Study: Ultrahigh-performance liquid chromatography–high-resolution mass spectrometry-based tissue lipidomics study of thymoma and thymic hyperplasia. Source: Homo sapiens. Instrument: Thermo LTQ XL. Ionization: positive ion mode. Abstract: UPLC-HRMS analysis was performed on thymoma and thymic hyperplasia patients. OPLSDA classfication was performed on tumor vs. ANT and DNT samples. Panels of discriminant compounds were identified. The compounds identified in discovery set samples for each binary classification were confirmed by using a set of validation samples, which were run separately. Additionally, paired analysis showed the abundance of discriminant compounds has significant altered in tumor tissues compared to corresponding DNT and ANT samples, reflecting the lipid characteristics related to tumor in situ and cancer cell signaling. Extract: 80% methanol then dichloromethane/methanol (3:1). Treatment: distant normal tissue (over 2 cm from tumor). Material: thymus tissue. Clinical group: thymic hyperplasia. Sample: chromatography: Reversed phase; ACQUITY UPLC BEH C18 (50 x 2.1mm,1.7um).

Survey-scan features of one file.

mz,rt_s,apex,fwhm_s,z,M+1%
1189.062,1007,9.2e3,7,-,-
212.446,1007,9.0e3,8,-,-
172.097,1007,8.2e3,12,-,-
920.853,1007,8.1e3,15,-,-
943.825,1007,8.1e3,13,-,-
870.574,1007,7.5e3,15,-,-
200.000,1008,3.5e4,12,-,-
828.714,1008,2.7e4,11,-,-
273.494,1008,2.7e4,6,-,-
916.807,1008,2.4e4,7,1,55
429.487,1008,2.2e4,7,-,-
966.340,1008,1.8e4,9,-,-
958.878,1008,1.4e4,11,1,64
942.845,1008,1.1e4,5,1,59
190.884,1008,6.9e3,10,-,-
848.802,1009,4.8e4,10,-,-
903.840,1009,2.9e4,16,-,-
900.894,1009,2.6e4,11,1,74
905.825,1009,2.4e4,6,-,-
901.752,1009,2.4e4,6,-,-
848.698,1009,2.2e4,10,-,-
900.932,1009,2.2e4,8,-,-
944.828,1009,1.9e4,6,1,48
848.847,1009,1.8e4,8,1,65
848.711,1009,1.8e4,12,-,-
575.472,1009,6.3e3,5,-,-
338.320,1009,6.3e3,14,-,-
874.592,1009,2.0e4,10,-,-
901.709,1009,1.3e4,7,-,-
721.557,1009,1.2e4,34,-,-
718.537,1009,1.0e4,31,-,-
384.336,1010,3.2e4,6,1,35
870.704,1010,2.7e4,17,-,-
942.825,1010,1.2e4,16,-,-
926.790,1010,1.2e4,9,-,-
931.835,1010,9.1e3,8,-,-
769.694,1010,8.8e3,15,-,-
901.840,1011,5.0e4,10,-,-
103.093,1011,1.7e4,8,-,-
385.360,1011,1.1e4,4,-,-
275.278,1011,6.1e3,14,-,-
102.981,1012,4.7e4,11,-,-
979.850,1012,1.4e4,8,-,-
966.373,1012,1.1e4,10,-,-
241.596,1012,7.1e3,16,-,-
932.774,1013,1.2e4,10,-,-
384.324,1013,1.2e4,25,-,-
251.144,1013,9.5e3,11,-,-
618.480,1013,8.4e3,10,-,-
172.153,1013,6.3e3,14,-,-
453.387,1013,6.1e3,9,-,-
915.833,1013,5.5e3,11,-,-
914.815,1014,3.4e4,12,1,58
954.851,1014,2.8e4,9,-,-
947.747,1015,1.3e4,12,1,60
384.312,1015,6.2e3,9,-,-
138.091,1015,5.2e3,9,-,-
615.743,1015,4.7e3,6,-,-
151.061,1016,1.3e4,19,-,-
883.778,1016,1.0e4,6,-,-
908.804,1016,6.6e3,4,-,-
894.705,1016,5.8e3,5,-,-
450.317,1016,5.7e3,10,-,-
223.148,1016,5.2e3,5,-,-
174.128,1016,4.8e3,6,-,-
265.144,1016,4.2e3,8,-,-
931.770,1017,1.5e4,10,-,-
125.986,1017,9.7e3,27,-,-
893.756,1017,8.9e3,7,-,-
957.790,1017,7.2e3,5,-,-
146.081,1017,5.9e3,10,-,-
486.470,1018,7.7e3,8,-,-
268.076,1018,6.9e3,9,-,-
630.418,1018,6.3e3,5,-,-
190.107,1018,6.4e3,15,-,-
876.741,1020,3.0e4,11,-,-
877.733,1020,1.9e4,11,-,-
387.356,1020,4.9e3,5,-,-
903.777,1021,2.9e4,6,1,39
850.818,1021,2.7e4,12,1,54
960.895,1021,8.3e3,14,1,79
219.204,1022,2.8e4,8,-,-
200.004,1022,2.5e4,9,-,-
103.205,1022,2.1e4,5,-,-
877.883,1022,2.0e4,8,-,-
219.454,1022,1.3e4,7,-,-
946.842,1022,1.1e4,14,-,-
1047.867,1022,1.0e4,12,-,-
885.796,1022,8.2e3,10,-,-
212.700,1022,7.9e3,7,-,-
283.645,1022,7.7e3,14,-,-
933.830,1022,7.7e3,11,-,-
283.548,1022,5.7e3,18,-,-
958.842,1022,5.3e3,8,-,-
324.217,1022,4.6e3,7,-,-
190.892,1022,4.5e3,12,-,-
877.754,1023,4.4e4,5,1,51
871.716,1023,3.1e4,14,1,59
200.002,1023,2.4e4,14,-,-
338.328,1023,1.5e4,8,-,-
